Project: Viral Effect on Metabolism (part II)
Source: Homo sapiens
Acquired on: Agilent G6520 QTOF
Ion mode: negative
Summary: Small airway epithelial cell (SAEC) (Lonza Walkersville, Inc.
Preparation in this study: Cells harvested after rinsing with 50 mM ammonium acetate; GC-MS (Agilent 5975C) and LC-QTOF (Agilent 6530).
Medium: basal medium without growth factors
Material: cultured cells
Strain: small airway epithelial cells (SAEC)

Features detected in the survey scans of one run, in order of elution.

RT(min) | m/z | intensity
26.90 | 650.418 | 2.5e3
26.90 | 485.274 | 2.5e3
26.90 | 451.312 | 2.3e3
26.90 | 431.274 | 2.1e3
26.90 | 515.288 | 2.1e3
26.90 | 517.291 | 2.1e3
26.90 | 438.970 | 2.0e3
26.90 | 236.182 | 1.8e3
26.90 | 503.301 | 1.7e3
26.90 | 626.385 | 1.6e3
26.92 | 591.339 | 5.1e3
26.92 | 279.135 | 4.0e3
26.92 | 347.214 | 3.8e3
26.92 | 420.267 | 2.8e3
26.92 | 303.223 | 2.4e3
26.92 | 621.359 | 2.2e3
26.92 | 757.440 | 2.1e3
26.92 | 603.348 | 2.1e3
26.92 | 295.226 | 2.1e3
26.92 | 539.311 | 1.9e3
26.92 | 471.273 | 1.8e3
26.92 | 501.285 | 1.6e3
26.92 | 428.267 | 1.6e3
26.93 | 285.205 | 2.2e3
26.93 | 491.297 | 2.1e3
26.93 | 389.266 | 2.0e3
26.93 | 344.279 | 2.0e3
26.93 | 263.044 | 1.9e3
26.93 | 207.018 | 1.9e3
26.93 | 259.227 | 1.8e3
26.93 | 254.075 | 1.7e3
26.93 | 145.036 | 1.7e3
26.93 | 329.231 | 1.7e3
26.95 | 773.471 | 3.2e3
26.95 | 261.130 | 2.9e3
26.95 | 635.365 | 2.6e3
26.95 | 564.346 | 2.4e3
26.95 | 478.315 | 2.3e3
26.95 | 497.284 | 2.1e3
26.95 | 513.286 | 1.9e3
